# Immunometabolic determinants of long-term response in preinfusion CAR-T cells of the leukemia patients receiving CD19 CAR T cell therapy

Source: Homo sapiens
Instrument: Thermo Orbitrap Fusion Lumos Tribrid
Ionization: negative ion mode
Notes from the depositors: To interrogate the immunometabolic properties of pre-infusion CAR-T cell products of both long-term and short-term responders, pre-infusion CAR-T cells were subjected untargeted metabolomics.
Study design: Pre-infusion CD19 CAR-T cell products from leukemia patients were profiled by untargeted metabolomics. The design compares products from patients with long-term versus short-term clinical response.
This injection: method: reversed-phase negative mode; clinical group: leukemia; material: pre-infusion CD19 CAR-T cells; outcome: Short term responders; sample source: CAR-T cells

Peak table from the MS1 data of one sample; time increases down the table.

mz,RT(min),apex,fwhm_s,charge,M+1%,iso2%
328.904,0.85,1.4e5,3,-,-,-
883.846,0.86,4.0e5,3,1,33,-
718.856,0.86,3.9e5,3,-,-,-
410.861,0.86,3.9e5,4,-,-,-
713.877,0.86,3.9e5,2,-,-,-
575.864,0.86,3.7e5,3,-,-,-
711.839,0.86,3.4e5,5,-,-,-
823.846,0.86,3.3e5,3,-,-,-
917.840,0.86,3.2e5,3,-,-,-
985.827,0.86,3.0e5,2,-,-,-
854.831,0.86,2.9e5,2,-,-,-
501.864,0.86,2.8e5,5,-,-,-
614.824,0.86,2.7e5,5,-,-,-
886.774,0.86,2.4e5,3,-,-,-
891.833,0.86,2.4e5,2,-,-,-
820.338,0.86,2.3e5,5,-,-,-
682.812,0.86,2.2e5,3,-,-,-
974.829,0.86,2.1e5,5,-,-,-
598.854,0.86,2.1e5,5,-,-,-
818.788,0.86,2.0e5,3,-,-,-
750.800,0.86,2.0e5,5,-,-,-
954.761,0.86,2.0e5,3,-,-,-
1027.808,0.86,1.9e5,2,-,-,-
993.814,0.86,1.9e5,3,-,-,-
637.839,0.86,1.9e5,3,-,-,-
847.811,0.86,1.7e5,3,-,-,-
1042.819,0.86,1.7e5,5,-,-,-
1129.792,0.86,1.6e5,2,1,87,-
956.312,0.86,1.6e5,3,-,-,-
990.806,0.86,1.4e5,3,-,-,-
1019.821,0.87,3.7e5,4,-,-,-
951.833,0.87,3.6e5,3,-,-,-
789.852,0.87,3.4e5,3,-,-,-
925.828,0.87,2.9e5,3,-,-,-
959.820,0.87,2.7e5,2,-,-,-
831.834,0.87,2.6e5,3,1,48,-
888.326,0.87,2.5e5,3,-,-,-
737.837,0.87,2.5e5,3,-,-,-
755.858,0.87,2.3e5,3,-,-,-
771.829,0.87,2.2e5,4,-,-,-
1061.804,0.87,1.7e5,2,-,-,-
922.319,0.87,1.7e5,3,2,130,-
763.846,0.87,1.6e5,2,-,-,-
967.808,0.87,1.6e5,2,-,-,-
669.849,0.87,1.5e5,2,-,-,-
915.796,0.87,1.4e5,2,-,-,-
1058.794,0.87,1.4e5,3,-,-,-
786.345,0.88,2.2e5,4,-,-,-
865.829,0.88,1.6e5,4,-,-,-
1291.773,0.89,3.3e5,3,-,-,-
990.306,0.89,2.1e5,3,-,-,-
805.824,0.89,1.5e5,3,-,-,-
1342.091,0.90,4.2e5,2,-,-,-
1155.462,0.90,4.2e5,3,3,111,-
1446.731,0.90,4.0e5,3,-,-,-
1303.271,0.90,4.0e5,2,-,-,-
979.486,0.90,3.9e5,2,3,101,-
1387.411,0.90,3.7e5,2,-,-,-
1274.434,0.90,3.6e5,2,-,-,-
1337.264,0.90,3.5e5,3,2,87,-
1098.122,0.90,3.3e5,3,-,-,-
1472.739,0.90,3.3e5,3,-,-,-
1246.113,0.90,3.3e5,2,-,-,-
1345.253,0.90,3.3e5,2,2,93,-
1110.472,0.90,3.2e5,2,-,-,-
1311.258,0.90,3.2e5,3,-,-,-
1087.810,0.90,3.0e5,4,-,-,-
1386.731,0.90,2.9e5,2,1,96,-
246.945,0.90,2.9e5,3,-,-,-
1319.428,0.90,2.7e5,2,3,159,-
654.871,0.90,2.7e5,3,-,-,-
1048.144,0.90,2.6e5,3,-,-,-
1223.785,0.90,2.6e5,3,-,-,-
854.331,0.90,2.6e5,3,-,-,-
1149.774,0.90,2.5e5,4,-,-,-
1201.123,0.90,2.5e5,3,-,-,-
1359.758,0.90,2.5e5,3,-,-,-
974.496,0.90,2.4e5,3,-,-,-
1116.131,0.90,2.4e5,3,-,-,-
586.883,0.90,2.3e5,3,-,-,-
450.908,0.90,1.9e5,3,-,-,-
1133.469,0.90,1.8e5,2,3,296,-
1291.437,0.91,4.1e5,2,-,-,-
688.835,0.91,4.1e5,3,-,-,-
1206.447,0.91,4.1e5,2,-,-,-
1412.738,0.91,4.1e5,3,-,-,-
1070.803,0.91,4.0e5,2,-,-,-
1228.776,0.91,3.9e5,3,-,-,-
824.810,0.91,3.9e5,3,-,-,-
1223.452,0.91,3.8e5,2,-,-,-
1133.137,0.91,3.7e5,2,-,-,-
1420.727,0.91,3.7e5,2,-,-,-
756.822,0.91,3.7e5,3,-,-,-
951.499,0.91,3.4e5,2,-,-,-
1042.484,0.91,3.4e5,2,-,-,-
1274.100,0.91,3.4e5,3,-,-,-
1206.778,0.91,3.3e5,2,-,-,-
1296.763,0.91,3.3e5,2,-,-,-
878.825,0.91,3.2e5,3,-,-,-
945.314,0.91,3.2e5,3,-,-,-
974.162,0.91,3.2e5,3,-,-,-
1314.098,0.91,3.1e5,2,-,-,-
1093.469,0.91,3.1e5,3,-,-,-
843.332,0.91,2.9e5,3,2,76,-
1065.148,0.91,2.9e5,2,-,-,-
1371.258,0.91,2.8e5,2,-,-,-
1161.455,0.91,2.8e5,2,-,-,-
1234.098,0.91,2.7e5,3,-,-,-
809.340,0.91,2.5e5,5,-,-,-
911.319,0.91,2.5e5,3,-,-,-
1178.460,0.91,2.4e5,3,-,-,-
518.896,0.91,2.2e5,3,-,-,-
1239.762,0.91,2.2e5,3,-,-,-
703.843,0.91,1.9e5,4,-,-,-
889.832,0.91,1.8e5,4,-,-,-
1183.272,0.91,1.7e5,3,-,-,-
1171.773,0.91,1.4e5,3,-,-,-
620.847,0.92,3.8e5,3,-,-,-
552.860,0.92,3.4e5,3,-,-,-
1256.754,0.92,3.1e5,3,-,-,-
665.375,0.92,3.1e5,3,-,-,-
877.325,0.92,2.8e5,3,-,-,-
1324.747,0.92,1.9e5,3,-,-,-
753.854,0.93,4.1e5,3,-,-,-
685.866,0.93,3.1e5,4,-,-,-
918.806,0.93,2.4e5,3,-,-,-
492.728,0.96,3.7e5,3,-,-,-
550.687,0.97,3.6e5,2,-,-,-
356.778,0.97,3.0e5,3,-,-,-
488.718,0.97,2.3e5,3,-,-,-
424.720,0.98,4.0e5,2,-,-,-
353.010,0.98,4.0e5,3,-,-,-
344.779,0.98,4.0e5,2,-,-,-
610.642,0.98,3.9e5,3,-,-,-
564.632,0.98,3.4e5,2,-,-,-
448.716,0.98,3.3e5,2,-,-,-
406.732,0.98,3.1e5,2,-,-,-
308.802,0.98,2.9e5,2,-,-,-
355.006,0.98,2.6e5,2,-,-,-
554.681,0.98,2.6e5,3,-,-,-
370.755,0.98,2.5e5,2,-,-,-
412.965,0.98,2.5e5,2,-,-,-
402.738,0.98,2.4e5,2,-,-,-
197.972,0.99,4.0e5,3,-,-,-
216.881,0.99,4.0e5,2,-,-,-
108.902,0.99,3.3e5,3,-,-,-
415.010,0.99,3.3e5,3,-,-,-
508.719,0.99,3.3e5,3,-,-,-
286.820,0.99,3.2e5,2,-,-,-
532.746,0.99,3.2e5,3,-,-,-
288.817,0.99,3.1e5,2,-,-,-
452.758,0.99,3.1e5,3,-,-,-
110.899,0.99,2.8e5,3,-,-,-
592.702,0.99,2.7e5,2,-,-,-
158.847,0.99,2.5e5,12,-,-,-
416.781,0.99,2.4e5,4,-,-,-
317.930,0.99,1.9e5,2,-,-,-
357.052,1.00,4.1e5,5,-,-,-
138.915,1.00,4.1e5,6,-,-,-
394.799,1.00,3.7e5,3,-,-,-
534.744,1.00,3.4e5,5,-,-,-
195.801,1.00,2.8e5,4,-,-,-
476.785,1.00,2.7e5,2,-,-,-
151.875,1.00,2.6e5,8,-,-,-
408.777,1.00,2.6e5,2,-,-,-
243.967,1.00,2.5e5,3,-,-,-
258.874,1.00,2.4e5,3,-,-,-
145.062,1.00,2.3e5,3,-,-,-
250.861,1.00,2.1e5,2,-,-,-
406.780,1.00,2.1e5,2,-,-,-
336.841,1.00,1.9e5,3,-,-,-
259.972,1.00,1.8e5,3,-,-,-
348.821,1.00,1.8e5,3,-,-,-
510.765,1.00,1.7e5,2,-,-,-
418.826,1.00,1.4e5,3,-,-,-
290.862,1.00,1.3e5,3,-,-,-
416.829,1.00,3.7e5,6,-,-,-
197.799,1.00,3.4e5,4,-,-,-
214.049,1.00,3.0e5,3,-,-,-
170.903,1.00,3.0e5,4,-,-,-
181.840,1.00,2.7e5,11,-,-,-
218.036,1.00,2.2e5,3,-,-,-
536.789,1.00,2.0e5,2,-,-,-
594.747,1.00,1.5e5,3,-,-,-
477.013,1.00,1.5e5,4,-,-,-
410.821,1.00,1.3e5,3,-,-,-
358.871,1.00,1.1e5,2,-,-,-
468.781,1.00,9.6e4,4,-,-,-
472.822,1.00,9.1e4,4,-,-,-
203.843,1.00,8.7e4,4,-,-,-
225.987,1.01,3.7e5,3,-,-,-
173.843,1.01,2.8e5,8,-,-,-
151.071,1.01,2.8e5,37,-,-,-
478.830,1.01,2.3e5,3,-,-,-
514.807,1.01,2.2e5,3,-,-,-
407.947,1.01,2.0e5,2,-,-,-
345.947,1.01,1.9e5,2,-,-,-
252.906,1.01,1.9e5,6,-,-,-
287.988,1.01,1.9e5,2,-,-,-
352.863,1.01,1.6e5,6,-,-,-
280.037,1.01,1.5e5,3,-,-,-
516.804,1.01,9.5e4,2,-,-,-
634.767,1.01,6.6e4,4,-,-,-
438.838,1.01,5.4e4,4,-,-,-
211.806,1.02,4.2e5,7,-,-,-
576.807,1.02,3.6e5,3,-,-,-
168.029,1.02,2.5e5,2,-,-,-
158.926,1.02,2.3e5,6,-,-,-
530.982,1.02,2.3e5,5,-,-,-
532.979,1.02,2.0e5,4,-,-,-
206.002,1.02,1.9e5,2,-,-,-
199.817,1.02,1.7e5,7,-,-,-
385.965,1.02,1.5e5,3,-,-,-
696.767,1.02,1.4e5,3,-,-,-
221.053,1.02,1.4e5,4,-,-,-
102.056,1.02,1.4e5,3,-,-,-
738.966,1.02,1.4e5,4,-,-,-
232.903,1.02,1.4e5,6,-,-,-
292.073,1.02,1.4e5,4,-,-,-
650.941,1.02,1.4e5,4,-,-,-
652.939,1.02,1.3e5,3,-,-,-
210.809,1.02,1.0e5,6,-,-,-
218.933,1.02,9.3e4,3,-,-,-
340.859,1.02,8.2e4,2,-,-,-
590.939,1.02,7.7e4,7,-,-,-
734.924,1.02,6.7e4,2,-,-,-
614.965,1.02,6.6e4,3,-,-,-
338.893,1.02,5.8e4,5,-,-,-
592.982,1.03,3.8e5,4,1,18,64
379.087,1.03,3.4e5,5,1,17,-
242.081,1.03,2.8e5,4,-,-,-
554.825,1.03,2.1e5,4,-,-,-
169.835,1.03,2.1e5,6,-,-,-
425.093,1.03,2.0e5,4,-,-,-
431.038,1.03,1.8e5,4,-,-,-
619.006,1.03,1.7e5,3,-,-,-
167.837,1.03,1.7e5,6,-,-,-
354.074,1.03,1.7e5,4,-,-,-
138.891,1.03,1.5e5,7,-,-,-
814.961,1.03,1.5e5,3,-,-,-
676.964,1.03,1.4e5,3,-,-,-
171.832,1.03,1.1e5,6,-,-,-
656.981,1.03,1.1e5,4,-,-,-
712.942,1.03,1.1e5,4,-,-,-
956.903,1.03,9.8e4,3,-,-,-
557.005,1.03,9.6e4,4,-,-,-
674.785,1.03,9.2e4,4,-,-,-
858.925,1.03,7.8e4,3,-,-,-
652.802,1.03,7.3e4,3,-,-,-
399.009,1.03,6.6e4,3,-,-,-
433.035,1.03,6.2e4,4,-,-,-
595.205,1.03,5.5e4,4,-,-,-
617.186,1.03,5.4e4,4,-,-,-
490.994,1.03,5.3e4,5,-,-,-
363.983,1.03,5.2e4,2,-,-,-
912.939,1.03,5.2e4,2,-,-,-
654.983,1.04,3.9e5,3,-,-,-
412.884,1.04,3.0e5,4,-,-,-
695.001,1.04,2.9e5,3,-,-,-
673.019,1.04,2.5e5,3,1,19,-
493.039,1.04,2.2e5,4,-,-,-
181.039,1.04,2.2e5,4,-,-,-
857.159,1.04,2.2e5,3,1,31,-
836.942,1.04,2.0e5,4,-,-,-
292.924,1.04,1.9e5,4,-,-,-
532.843,1.04,1.6e5,4,-,-,-
553.060,1.04,1.2e5,3,-,-,-
795.159,1.04,1.1e5,3,-,-,-
550.997,1.04,9.8e4,5,-,-,-
296.896,1.04,9.8e4,4,-,-,-
934.919,1.04,9.5e4,3,-,-,-
792.979,1.04,9.1e4,3,-,-,-
333.061,1.04,9.0e4,4,-,-,-
158.863,1.04,8.3e4,4,-,-,-
219.840,1.04,7.2e4,11,-,-,-
134.866,1.04,6.9e4,4,-,-,-
178.941,1.04,6.8e4,3,-,-,-
156.933,1.04,6.7e4,3,-,-,-
134.903,1.04,6.5e4,3,-,-,-
955.135,1.04,6.3e4,3,-,-,-
348.972,1.04,6.0e4,3,-,-,-
208.838,1.04,5.5e4,11,-,-,-
330.880,1.04,5.4e4,4,-,-,-
168.991,1.04,5.3e4,8,-,-,-
261.806,1.05,3.3e5,5,-,-,-
319.813,1.05,3.1e5,8,-,-,-
481.970,1.05,2.0e5,4,1,21,65
321.810,1.05,1.8e5,8,-,-,-
612.998,1.05,1.4e5,3,-,-,-
225.829,1.05,1.0e5,12,-,-,-
208.812,1.05,8.9e4,6,-,-,-
507.994,1.05,8.6e4,3,-,-,-
835.178,1.05,8.1e4,2,-,-,-
725.931,1.05,7.0e4,3,-,-,-
241.759,1.05,6.8e4,8,-,-,-
488.997,1.05,6.7e4,4,-,-,-
159.966,1.05,6.0e4,3,-,-,-
383.810,1.05,5.9e4,5,-,-,-
229.013,1.06,2.8e5,7,-,-,-
457.031,1.06,2.3e5,5,1,29,-
381.813,1.06,1.8e5,7,-,-,-
403.795,1.06,1.2e5,10,-,-,-
565.953,1.06,1.1e5,5,-,-,-
355.090,1.06,1.1e5,3,-,-,-
586.996,1.06,7.8e4,3,-,-,-
196.952,1.06,7.3e4,4,-,-,-
175.841,1.07,2.8e5,8,-,-,-
245.044,1.07,2.7e5,6,-,-,-
112.986,1.07,2.2e5,7,-,-,-
503.014,1.07,1.4e5,4,-,-,-
467.037,1.07,1.3e5,4,-,-,-
178.835,1.07,1.2e5,8,-,-,-
378.983,1.07,1.0e5,7,-,-,-
177.838,1.07,9.7e4,8,-,-,-
265.825,1.07,6.0e4,11,-,-,-
505.949,1.07,5.3e4,4,-,-,-
375.072,1.08,3.9e5,5,1,14,26
565.014,1.08,1.6e5,4,-,-,-
199.796,1.08,1.6e5,10,-,-,-
202.477,1.08,1.6e5,5,-,-,-
437.072,1.08,1.3e5,5,-,-,-
170.849,1.08,1.2e5,8,-,-,-
343.792,1.08,8.2e4,9,-,-,-
503.953,1.08,7.6e4,5,-,-,-
420.652,1.08,5.8e4,8,-,-,-
165.035,1.09,3.2e5,4,-,-,-
316.709,1.09,2.3e5,7,-,-,-
314.712,1.09,1.6e5,7,-,-,-
318.706,1.09,1.5e5,8,-,-,-
178.294,1.09,9.5e4,7,-,-,-
284.844,1.09,8.5e4,9,-,-,-
300.050,1.09,7.8e4,8,-,-,-
299.731,1.09,7.4e4,5,-,-,-
224.840,1.09,6.8e4,8,-,-,-
273.039,1.09,6.4e4,7,-,-,-
141.869,1.09,6.0e4,11,-,-,-
296.870,1.09,5.9e4,7,-,-,-
262.765,1.09,5.8e4,9,-,-,-
197.427,1.09,5.7e4,5,-,-,-
203.798,1.10,3.4e5,11,-,-,-
199.798,1.10,1.8e5,6,-,-,-
297.735,1.10,1.3e5,8,-,-,-
341.795,1.10,1.2e5,10,-,-,-
279.794,1.10,7.5e4,8,-,-,-
497.024,1.10,6.6e4,7,-,-,-
320.703,1.10,5.7e4,6,-,-,-
178.291,1.10,5.7e4,4,-,-,-
188.867,1.11,1.3e5,11,-,-,-
295.738,1.11,1.0e5,8,-,-,-
377.087,1.11,1.0e5,5,-,-,-
480.186,1.11,9.5e4,3,-,-,-
345.081,1.11,8.5e4,4,-,-,-
190.863,1.11,7.6e4,10,-,-,-
168.833,1.11,5.8e4,9,-,-,-
196.844,1.11,5.5e4,2,-,-,-
525.076,1.11,5.5e4,2,-,-,-
523.079,1.11,1.6e5,4,-,-,-
202.041,1.11,1.2e5,4,-,-,-
222.843,1.11,1.1e5,8,-,-,-
585.079,1.11,7.0e4,4,-,-,-
473.087,1.11,5.3e4,3,-,-,-
164.840,1.12,2.0e5,8,-,-,-
350.788,1.12,6.9e4,4,-,-,-
365.773,1.12,5.1e4,8,-,-,-
162.843,1.13,1.9e5,8,-,-,-
268.802,1.13,1.9e5,6,-,-,-
305.818,1.13,1.5e5,12,-,-,-
339.750,1.13,1.4e5,7,-,-,-
328.806,1.13,1.2e5,7,-,-,-
270.799,1.13,1.2e5,6,-,-,-
266.805,1.13,1.1e5,5,-,-,-
337.753,1.13,1.1e5,7,-,-,-
166.837,1.13,9.8e4,8,-,-,-
332.800,1.13,9.4e4,7,-,-,-
341.747,1.13,8.8e4,7,-,-,-
363.777,1.13,8.1e4,10,-,-,-
352.785,1.13,8.1e4,7,-,-,-
397.709,1.13,7.4e4,5,-,-,-
281.791,1.13,7.1e4,8,-,-,-
399.754,1.13,6.3e4,8,-,-,-
197.829,1.13,6.2e4,6,-,-,-
212.841,1.13,5.6e4,6,-,-,-
472.744,1.13,5.2e4,7,-,-,-
202.055,1.14,2.8e5,5,-,-,-
113.000,1.14,2.3e5,11,-,-,-
202.036,1.14,1.1e5,4,-,-,-
338.837,1.14,8.7e4,10,-,-,-
208.845,1.14,6.0e4,5,-,-,-
194.902,1.14,5.8e4,16,-,-,-
321.761,1.14,5.4e4,13,-,-,-
401.751,1.14,5.4e4,7,-,-,-
296.822,1.14,5.3e4,10,-,-,-
334.796,1.15,8.3e4,7,-,-,-
410.744,1.15,6.8e4,6,-,-,-
361.732,1.15,5.7e4,6,-,-,-
316.855,1.16,1.1e5,11,-,-,-
469.046,1.16,8.0e4,3,-,-,-
653.939,1.16,7.6e4,4,-,-,-
441.683,1.16,5.8e4,4,-,-,-
644.991,1.16,5.7e4,5,-,-,-
